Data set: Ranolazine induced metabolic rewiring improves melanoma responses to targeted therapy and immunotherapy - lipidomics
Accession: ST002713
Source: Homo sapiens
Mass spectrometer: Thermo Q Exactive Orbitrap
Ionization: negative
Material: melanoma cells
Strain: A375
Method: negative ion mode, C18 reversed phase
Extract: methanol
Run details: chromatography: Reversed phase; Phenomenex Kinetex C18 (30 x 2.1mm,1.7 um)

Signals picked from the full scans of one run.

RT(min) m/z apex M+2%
0.69 235.9843 8.6e3 -
0.70 491.1931 6.8e4 -
0.70 346.0562 2.5e4 -
0.70 373.1865 1.3e4 -
0.70 180.9227 1.2e4 -
0.70 347.0403 1.2e4 -
0.70 283.2727 1.2e4 -
0.70 144.0736 1.2e4 -
0.70 139.0753 1.2e4 -
0.70 283.1191 9.9e3 -
0.70 232.0614 8.4e3 -
0.71 417.0675 2.3e4 -
0.71 440.1406 1.3e4 -
0.71 475.0717 1.8e4 -
0.71 148.0757 1.7e4 -
0.71 246.9811 1.5e4 -
0.71 192.9808 8.5e3 -
0.72 417.1319 1.6e5 -
0.72 143.1067 1.0e5 -
0.72 183.1132 4.0e4 -
0.72 459.0614 2.1e4 -
0.72 269.1509 2.0e4 -
0.72 285.9325 1.7e4 -
0.72 165.1024 1.6e4 -
0.72 257.1507 1.2e4 -
0.72 331.1758 1.1e4 -
0.72 246.1249 8.6e3 -
0.73 129.0545 8.9e4 -
0.73 417.2434 3.9e4 -
0.73 222.1244 2.1e4 -
0.73 193.0976 1.9e4 -
0.73 146.0713 1.7e4 -
0.73 203.0929 1.7e4 -
0.73 261.1352 1.7e4 -
0.73 221.1291 1.6e4 -
0.73 245.1396 1.2e4 -
0.73 216.9969 1.0e4 -
0.73 144.0556 9.4e3 -
0.73 311.2956 9.1e3 -
0.73 236.9770 8.6e4 -
0.73 417.0595 4.2e4 -
0.73 209.1290 2.2e4 -
0.73 416.9234 2.0e4 -
0.73 168.0658 1.6e4 -
0.73 137.0233 1.4e4 -
0.73 206.9056 1.0e4 -
0.73 355.1773 9.6e3 -
0.73 147.0664 9.5e3 -
0.73 347.1708 9.4e3 -
0.73 286.1664 9.0e3 -
0.74 127.0865 4.5e4 -
0.74 158.0813 1.8e4 -
0.75 176.9594 2.2e4 -
0.75 161.8931 2.1e4 -
0.75 219.0069 1.6e4 -
0.75 156.0656 1.5e4 -
0.75 165.0548 1.0e4 -
0.75 314.1975 9.5e3 -
0.75 218.9986 9.0e3 -
0.75 179.1012 7.6e3 -
0.75 194.0928 2.1e4 -
0.75 180.0771 1.5e4 -
0.75 202.1078 1.4e4 -
0.75 228.1602 1.3e4 -
0.75 254.9588 1.3e4 -
0.75 213.1239 1.2e4 -
0.75 178.8834 1.1e4 -
0.75 223.1084 1.1e4 -
0.76 160.9729 1.8e4 -
0.76 151.0391 1.5e4 -
0.76 311.2229 1.4e4 -
0.76 127.0500 1.3e4 -
0.76 389.1246 9.6e3 -
0.76 418.0455 4.4e4 -
0.76 204.9035 2.3e4 -
0.76 455.0652 2.3e4 -
0.76 174.9332 2.1e4 -
0.76 358.8695 1.8e4 -
0.76 214.9054 1.5e4 -
0.76 197.0814 1.4e4 -
0.76 398.9829 1.4e4 -
0.76 289.1294 1.3e4 -
0.76 333.1557 1.2e4 -
0.76 275.1143 9.6e3 -
0.76 182.8558 9.6e3 -
0.77 154.0499 1.4e4 -
0.77 257.1505 1.2e4 -
0.77 161.0446 9.9e3 -
0.78 149.0710 5.7e4 -
0.78 390.1316 4.5e4 -
0.78 421.1345 3.9e4 -
0.78 167.0817 3.8e4 -
0.78 130.0399 3.0e4 -
0.78 208.1086 2.2e4 -
0.78 613.3745 2.0e4 -
0.78 202.0980 1.9e4 -
0.78 132.9222 1.7e4 -
0.78 220.1088 1.6e4 -
0.78 147.0553 1.6e4 -
0.78 192.0771 1.5e4 -
0.78 270.1462 1.3e4 -
0.78 253.1443 1.3e4 -
0.78 342.2289 1.3e4 -
0.78 175.0868 1.2e4 -
0.78 259.0822 1.1e4 -
0.78 593.1222 1.0e4 -
0.78 158.9381 1.1e5 -
0.78 162.8925 4.9e4 -
0.78 482.0607 3.7e4 -
0.78 416.9166 3.2e4 -
0.78 181.9464 3.2e4 -
0.78 336.8878 2.3e4 -
0.78 236.1402 2.3e4 -
0.78 474.0729 2.0e4 -
0.78 202.9027 1.9e4 -
0.78 276.9410 1.8e4 -
0.78 373.1300 1.5e4 -
0.78 259.1552 1.4e4 -
0.78 236.9482 1.4e4 -
0.78 191.0820 1.3e4 -
0.78 250.1558 1.3e4 -
0.78 320.9135 1.2e4 -
0.78 243.0876 1.2e4 -
0.78 196.1086 1.2e4 -
0.78 285.1711 1.2e4 -
0.78 212.1288 1.1e4 -
0.78 235.9610 8.5e3 -
0.78 313.1301 7.8e3 -
0.79 251.0923 8.8e4 -
0.79 400.1414 5.6e4 -
0.79 220.9957 2.7e4 -
0.79 716.2785 2.3e4 -
0.79 237.9740 2.3e4 -
0.79 341.1094 1.8e4 -
0.79 193.1088 1.2e4 -
0.79 127.0388 1.2e4 -
0.79 203.9041 9.1e3 -
0.80 420.1298 1.6e5 -
0.80 159.9746 6.6e4 -
0.80 439.1359 3.7e4 -
0.80 197.0926 2.6e4 -
0.80 205.1088 2.4e4 -
0.80 207.1134 2.4e4 -
0.80 416.2610 2.4e4 -
0.80 723.2635 1.7e4 -
0.80 313.2389 1.6e4 -
0.80 377.9141 1.5e4 -
0.80 786.2567 1.4e4 -
0.80 209.1180 1.3e4 -
0.80 179.8594 1.3e4 -
0.80 187.0607 1.3e4 -
0.80 131.0352 1.2e4 -
0.80 294.9137 1.1e4 -
0.80 287.9941 1.0e4 -
0.80 194.9052 1.0e5 -
0.80 396.1115 3.8e4 -
0.80 174.9917 3.3e4 -
0.80 195.9051 2.0e4 -
0.80 318.8773 1.4e4 -
0.80 186.1210 1.4e4 -
0.80 221.0667 1.3e4 -
0.80 228.1236 1.1e4 -
0.80 157.0609 1.1e4 -
0.81 455.1114 1.8e5 -
0.81 140.0706 5.3e4 -
0.81 164.0820 5.2e4 -
0.81 715.2763 4.9e4 -
0.81 176.0821 3.9e4 -
0.81 417.3930 3.6e4 -
0.81 145.0495 3.2e4 -
0.81 156.9800 3.1e4 -
0.81 157.0972 2.5e4 -
0.81 192.1136 2.0e4 -
0.81 295.9117 1.9e4 -
0.81 134.0348 1.7e4 -
0.81 212.8489 1.7e4 -
0.81 224.1402 1.7e4 -
0.81 235.1336 1.7e4 -
0.81 154.0975 1.5e4 -
0.81 169.0609 1.5e4 -
0.81 218.0932 1.4e4 -
0.81 271.1915 1.3e4 -
0.81 235.1197 1.3e4 -
0.81 269.1394 1.2e4 -
0.81 209.0928 1.2e4 -
0.81 139.0501 1.2e4 -
0.81 177.1025 1.2e4 -
0.81 144.0737 1.1e4 -
0.81 157.1257 1.1e4 -
0.81 342.8962 1.0e4 -
0.81 152.0343 9.6e3 -
0.81 130.0578 9.4e3 -
0.82 153.1023 6.2e4 -
0.82 212.9100 3.3e4 -
0.82 248.1405 2.3e4 -
0.82 197.1289 2.3e4 -
0.82 441.1667 2.2e4 -
0.82 212.1037 1.9e4 -
0.82 206.0930 1.9e4 -
0.82 141.0546 1.7e4 -
0.82 147.0665 1.7e4 -
0.82 210.1243 1.6e4 -
0.82 133.0395 1.6e4 -
0.82 175.9616 1.5e4 -
0.82 179.0929 1.4e4 -
0.82 192.9808 1.3e4 -
0.82 161.0711 1.3e4 -
0.82 232.1089 1.3e4 -
0.82 177.0774 1.3e4 -
0.82 142.9430 1.1e4 -
0.82 238.9745 1.1e4 -
0.82 229.1805 1.0e4 -
0.82 137.0596 9.7e3 -
0.82 483.0566 1.2e5 -
0.82 235.9782 7.4e4 -
0.82 178.0978 7.4e4 -
0.82 534.0939 5.5e4 -
0.82 213.9078 4.7e4 -
0.82 196.8942 2.2e4 -
0.82 204.1138 2.1e4 -
0.82 401.1451 1.8e4 -
0.82 473.0556 1.7e4 -
0.82 198.1129 1.6e4 -
0.82 170.0814 1.4e4 -
0.82 183.0767 1.4e4 -
0.82 311.2952 1.3e4 -
0.82 289.1661 1.2e4 -
0.83 135.8936 5.7e4 -
0.83 190.0979 4.1e4 -
0.83 169.0974 3.6e4 -
0.83 211.1084 3.4e4 -
0.83 177.8592 2.7e4 -
0.83 354.0619 2.5e4 -
0.83 216.1237 2.3e4 -
0.83 137.8907 2.2e4 -
0.83 182.0927 2.0e4 -
0.83 150.0551 2.0e4 -
0.83 225.1241 2.0e4 -
0.83 223.1448 1.9e4 -
0.83 191.0931 1.6e4 -
0.83 182.8559 1.6e4 -
0.83 174.0664 1.5e4 -
0.83 301.9062 1.5e4 -
0.83 198.9048 1.3e4 -
0.83 299.1141 1.3e4 -
0.83 168.0769 1.2e4 -
0.83 146.0812 1.2e4 -
0.83 200.1368 1.2e4 -
0.83 180.8552 1.0e4 -
0.83 185.0924 1.0e4 -
0.83 317.1247 9.7e3 -
0.83 238.1195 8.6e3 -
0.84 416.9220 2.6e4 -
0.84 144.0655 2.4e4 -
0.84 150.8885 1.8e4 -
0.84 221.9577 1.4e4 -
0.84 144.0556 1.2e4 -
0.84 211.9186 9.6e3 -
0.84 180.0658 8.6e3 -
0.84 136.8904 1.6e5 -
0.84 417.1319 1.3e5 -
0.84 176.8581 1.7e4 -
0.84 239.1400 1.2e4 -
0.84 206.8501 9.0e3 -
0.84 314.9052 8.3e3 -
0.85 183.0656 1.5e4 -
0.85 343.2119 1.0e4 -
0.85 255.1601 1.0e4 -
0.85 218.9580 9.1e3 -
0.85 177.0661 9.1e3 -
0.85 142.0861 8.9e3 -
0.86 125.0708 3.9e4 -
0.86 159.1017 2.6e4 -
0.86 138.0549 2.3e4 -
0.86 240.9683 2.2e4 -
0.86 188.0823 1.9e4 -
0.86 255.2468 1.7e4 -
0.86 180.8587 3.4e4 -
0.86 211.1447 1.2e4 -
0.86 175.0868 1.1e4 -
0.86 314.1976 1.0e4 -
0.86 283.0289 1.0e4 -
0.86 371.1704 1.0e4 -
0.86 398.9830 1.0e4 -
0.87 182.8608 1.6e4 -
0.87 313.1663 1.1e4 -
0.87 167.1068 1.0e4 -
0.87 203.9041 1.0e4 -
0.88 433.1494 3.3e4 -
0.88 385.1869 1.1e4 -
0.88 358.8697 9.1e3 -
0.88 416.9137 2.1e4 -
0.88 505.9874 1.0e4 -
0.88 343.1756 9.8e3 -
0.88 344.2444 8.7e3 -
0.88 180.1134 8.4e3 -
0.89 241.2235 8.1e3 -
0.89 188.1286 8.0e3 -
0.89 202.1080 7.5e3 -
0.89 343.1392 1.0e4 -
0.90 190.9854 2.7e4 -
0.90 195.1133 2.6e4 -
0.90 417.0676 2.5e4 -
0.90 132.8990 2.2e4 -
0.90 182.0816 1.6e4 -
0.90 417.1014 1.5e4 -
0.90 316.2128 1.4e4 -
0.90 165.1024 9.6e3 -
0.91 136.8905 1.6e5 -
0.91 417.2351 1.6e4 -
0.91 253.1444 1.6e4 -
0.91 231.1243 1.5e4 -
0.91 250.1196 9.6e3 -
0.91 418.1353 2.2e4 -
0.91 255.2459 1.3e4 -
0.91 210.8482 1.2e4 -
0.91 401.1453 8.3e3 -
0.92 318.9806 5.8e4 -
0.92 178.8582 2.1e4 -
0.92 239.0921 1.0e4 -
0.92 613.3747 9.2e3 -
0.92 303.1451 8.9e3 -
0.92 238.9751 8.7e3 -
0.92 183.0040 8.6e3 -
0.92 347.1709 7.9e3 -
0.93 163.0868 3.4e4 -
0.93 208.9498 2.6e4 -
0.93 135.0552 1.7e4 -
0.93 168.1022 1.5e4 -
0.93 212.1289 1.1e4 -
0.93 254.9589 9.9e3 -
0.93 297.2800 9.3e3 -
0.93 127.0137 8.6e3 -
0.93 237.1495 8.6e3 -
0.93 178.0613 8.1e3 -
0.93 289.1661 7.9e3 -
0.93 362.9697 1.7e4 -
0.93 172.0971 1.7e4 -
0.93 171.1130 1.1e4 -
0.93 165.0549 9.6e3 -
0.93 268.9422 8.5e3 -
0.93 283.0289 7.7e3 -
0.93 165.0184 7.2e3 -
0.94 417.2514 3.0e4 -
0.94 416.2617 1.8e4 -
0.94 417.3985 1.1e4 -
0.94 535.0985 1.1e4 -
0.94 147.0189 8.4e3 -
0.95 294.9135 6.7e3 -
0.95 137.0345 9.9e3 -
0.95 403.1972 9.5e3 -
0.95 176.9494 8.5e3 -
0.95 228.1239 8.0e3 -
0.96 255.2464 1.5e4 -
0.96 593.1219 9.2e3 -
0.96 253.1081 8.3e3 -
0.97 191.0931 1.0e4 -
0.97 180.1023 9.2e3 -
0.97 144.0556 7.6e3 -
0.97 357.1347 8.8e4 -
0.97 198.1130 1.3e4 -
0.97 239.1400 9.4e3 -
0.97 185.0925 8.5e3 -
0.97 270.1463 8.1e3 -
0.97 209.0817 6.9e3 -
0.98 305.0235 8.9e3 -
0.98 403.2704 8.8e3 -
0.98 231.1348 7.0e3 -
0.98 161.0446 6.4e3 -
0.99 255.2218 1.7e4 -
0.99 237.1496 9.4e3 -
0.99 385.1870 8.1e3 -
1.00 202.0288 9.5e3 -
1.00 218.9988 7.8e3 -
1.00 377.9142 7.0e3 -
1.01 289.1296 8.8e3 -
1.01 148.9691 6.7e3 -
1.01 194.0817 6.7e3 -
1.01 364.9611 6.3e3 -
1.01 156.1020 8.2e3 -
1.01 218.9581 7.8e3 -
1.02 311.2957 8.5e3 -
1.02 327.1816 6.1e3 -
1.03 375.2030 7.3e3 -
1.03 199.1082 6.2e3 -
1.03 489.1774 1.6e4 -
1.03 297.1344 6.8e3 -
1.04 216.8535 2.2e4 -
1.04 345.1921 6.5e3 -
1.04 329.1247 6.2e3 -
1.05 239.0922 1.1e4 -
1.05 287.1867 7.2e3 -
1.05 161.0348 7.0e3 -
1.05 210.9310 6.9e3 -
1.05 287.9944 6.5e3 -
1.06 221.0817 9.2e3 -
1.06 289.1296 9.0e3 -
1.06 369.9252 8.5e3 -
1.06 253.1080 6.7e3 -
1.07 325.2024 5.5e3 -
